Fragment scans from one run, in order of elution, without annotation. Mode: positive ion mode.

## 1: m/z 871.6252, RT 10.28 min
Very strong (>50%): [157.1213; 175.1311; 186.1198; 233.1714; 291.2155; 563.3796; 871.6180]
Strong (15-50%): [99.0750; 115.0705; 117.0866; 215.1416; 244.1620; 389.2543; 621.4199]

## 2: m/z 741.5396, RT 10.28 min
Very strong (>50%): [117.0873; 157.1192; 175.1315; 233.1722]
Strong (15-50%): [99.0736; 133.0825; 159.1332; 176.1354; 177.1075; 273.1905; 291.2198; 419.2588; 621.4315; 679.4633]

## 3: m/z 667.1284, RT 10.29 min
Very strong (>50%): [175.1299; 233.1722]
Strong (15-50%): [117.0862; 133.0829; 157.1196; 244.1626; 291.2190; 389.2448; 433.2733; 447.2889; 449.2669; 505.3318; 563.3732; 621.4160]

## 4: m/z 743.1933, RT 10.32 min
Very strong (>50%): [117.0873; 157.1183; 175.1299; 233.1721]
Strong (15-50%): [99.0768; 115.0726; 133.0805; 176.1328; 177.1106; 215.1400; 291.2152; 389.2465; 505.3429; 737.5056]

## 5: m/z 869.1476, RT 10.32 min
Very strong (>50%): [117.0866; 175.1293; 233.1735; 244.1639; 291.2143; 505.3315; 869.1536]
Strong (15-50%): [157.1188; 159.1328; 186.1185; 273.1839; 447.2949; 621.4194; 679.4638]

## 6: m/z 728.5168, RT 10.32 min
Very strong (>50%): [117.0851; 175.1286; 233.1731]
Strong (15-50%): [115.0706; 133.0849; 157.1168; 201.1282; 215.1597; 337.1010; 355.2397; 477.3152; 725.4797; 725.8314; 726.1643]

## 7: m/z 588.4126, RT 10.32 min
Very strong (>50%): [175.1314; 215.1461; 233.1719; 389.2480; 447.2898; 563.3773]
Strong (15-50%): [108.0812; 157.1189; 216.9209; 438.2809; 438.7840; 448.2978; 467.2933; 505.3403]

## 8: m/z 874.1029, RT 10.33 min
Very strong (>50%): [871.6305; 874.1033]
Strong (15-50%): [117.0863; 157.1191; 175.1283; 186.1193; 215.1436; 244.1607; 331.2253; 447.2880; 505.3342; 621.4188; 871.1177; 872.1252]

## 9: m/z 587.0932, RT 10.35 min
Very strong (>50%): [117.0879; 175.1270; 233.1760; 389.2479; 438.2885; 447.2915; 505.3318; 563.3749]
Strong (15-50%): [115.0695; 291.2151; 390.2535; 448.2917; 561.3571; 564.3768]

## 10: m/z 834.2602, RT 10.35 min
Very strong (>50%): [117.0872; 157.1214; 175.1301; 233.1696]
Strong (15-50%): [99.0751; 115.0700; 133.0875; 159.1334; 176.1346; 273.2059; 291.2068; 349.2539; 563.3790; 735.5034]

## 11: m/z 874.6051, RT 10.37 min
Very strong (>50%): [117.0869; 175.1290; 244.1628; 273.1819; 871.1232; 871.6248; 872.1298; 874.6014]
Strong (15-50%): [157.1199; 186.1199; 447.2932; 505.3301; 679.4640; 737.4954]

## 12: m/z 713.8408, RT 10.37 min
Very strong (>50%): [117.0860; 175.1291; 233.1728]
Strong (15-50%): [99.0759; 115.0715; 133.0811; 157.1202; 177.1087; 235.1521; 291.2159; 339.2906; 349.2571; 357.2942; 493.3009]

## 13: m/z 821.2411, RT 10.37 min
Very strong (>50%): [117.0855; 157.1185; 175.1302; 233.1672; 291.2145]
Strong (15-50%): [87.0394; 99.0762; 115.0690; 159.1351; 235.1522; 349.2586; 651.4349; 656.6141; 819.2448]

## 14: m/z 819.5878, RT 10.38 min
Very strong (>50%): [117.0866; 157.1193; 175.1297; 233.1747]
Strong (15-50%): [99.0755; 115.0717; 177.1097; 263.1832; 291.2155; 393.2016; 621.4241; 656.6216; 657.6182; 819.5879]

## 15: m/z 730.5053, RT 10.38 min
Very strong (>50%): [117.0870; 175.1280; 233.1706; 291.2132]
Strong (15-50%): [99.0757; 157.1166; 176.1368; 215.1608; 297.1891; 337.1018; 447.2929; 521.3260; 667.4233; 725.4818]

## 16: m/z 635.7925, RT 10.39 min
Very strong (>50%): [117.0874; 172.1068; 175.1290]
Strong (15-50%): [115.0714; 157.1181; 197.1129; 226.9476; 233.1713; 273.1865; 291.2172; 389.2513; 447.2888; 477.2979; 505.3348]

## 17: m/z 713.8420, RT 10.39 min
Very strong (>50%): [117.0869; 175.1295; 233.1725]
Strong (15-50%): [89.0543; 99.0738; 115.0705; 133.0828; 157.1194; 177.1050; 349.2528; 407.2964; 637.4171; 679.4655; 695.4517]

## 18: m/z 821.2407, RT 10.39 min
Very strong (>50%): [117.0872; 157.1193; 175.1301; 233.1724]
Strong (15-50%): [99.0754; 115.0732; 118.0891; 159.1305; 177.1080; 291.2162; 349.2643; 407.2976; 656.6147; 821.2506]

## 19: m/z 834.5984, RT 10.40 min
Very strong (>50%): [117.0863; 157.1176; 175.1285; 233.1728]
Strong (15-50%): [99.0741; 101.0917; 115.0694; 133.0830; 159.1334; 177.1073; 195.1498; 215.1613; 291.2118; 349.2612]

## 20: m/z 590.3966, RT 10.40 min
Very strong (>50%): [587.5455; 590.3980]
Strong (15-50%): [117.0862; 233.1747; 331.2051; 337.1035; 351.2241; 380.2428; 389.2471; 429.2846; 447.2936; 467.3071; 588.5426]
Medium (4-15%): [313.1985]

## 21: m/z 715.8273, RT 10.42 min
Very strong (>50%): [117.0858; 157.1184; 175.1310; 177.1107; 233.1687]
Strong (15-50%): [87.0402; 99.0760; 115.0710; 215.1616; 291.2109; 419.2554; 477.3011; 563.3809; 711.4550]

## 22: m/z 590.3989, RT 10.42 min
Very strong (>50%): [587.5474; 590.3973]
Strong (15-50%): [117.0863; 157.1030; 175.1311; 233.1722; 337.1010; 389.2490; 409.7616; 438.2922; 447.2918; 496.3316; 563.3785; 588.5483]

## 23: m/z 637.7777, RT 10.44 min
Very strong (>50%): [117.0861; 175.1305; 233.1711; 389.2474; 447.2878; 477.2986; 621.4159]
Strong (15-50%): [157.1164; 226.9496; 291.2136; 419.2597; 505.3334; 535.3423; 563.3832]

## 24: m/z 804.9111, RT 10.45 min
Very strong (>50%): [117.0863; 175.1285; 233.1727]
Strong (15-50%): [99.0753; 115.0719; 133.0866; 157.1188; 176.1375; 177.1100; 197.1109; 226.9469; 234.1765; 257.8214; 291.2146]

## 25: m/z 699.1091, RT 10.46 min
Very strong (>50%): [117.0774; 175.1153; 233.1529]
Strong (15-50%): [115.0612; 133.0718; 157.1059; 255.1328; 267.1531; 291.1904; 419.2234; 447.2601; 463.2561; 505.2843; 651.3696]

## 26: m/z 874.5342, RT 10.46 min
Very strong (>50%): [117.0770; 157.1063; 175.1169; 186.1051; 244.1415; 273.1623; 505.2932; 559.4721; 621.3695; 871.0460; 871.5511; 872.0609; 874.5363]
Strong (15-50%): [679.4042]

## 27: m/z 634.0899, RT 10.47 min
Very strong (>50%): [117.0772; 175.1147; 233.1549; 291.1882]
Strong (15-50%): [157.1069; 186.1047; 226.9296; 361.1887; 447.2558; 477.2607; 505.2920; 535.3005; 563.3287; 621.3611]

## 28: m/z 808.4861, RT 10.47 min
Very strong (>50%): [175.1156]
Strong (15-50%): [117.0785; 133.0719; 157.1061; 159.1191; 177.0936; 233.1521; 238.1266; 291.1934; 453.2647; 755.4286; 767.4531; 806.4971; 808.4795]

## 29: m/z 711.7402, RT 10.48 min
Very strong (>50%): [117.0676; 175.1006; 365.0758; 366.0779]
Strong (15-50%): [115.0528; 133.0592; 157.0939; 177.0798; 233.1346; 291.1650; 367.0826; 389.1907; 537.2453; 681.3261]

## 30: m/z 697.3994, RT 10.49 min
Very strong (>50%): [117.0671; 233.1335]
Strong (15-50%): [99.0602; 101.0761; 115.0535; 133.0624; 157.0949; 175.1018; 337.0477; 349.2000; 447.2159; 463.2093; 593.2919]
Medium (4-15%): [493.2152]

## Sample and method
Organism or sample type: Mus musculus
Instrument: maXis
Run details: material: feces; strain: C57BL/6NHsd
Study: Letrozole Treated Mice Fecal Metabolome
Repository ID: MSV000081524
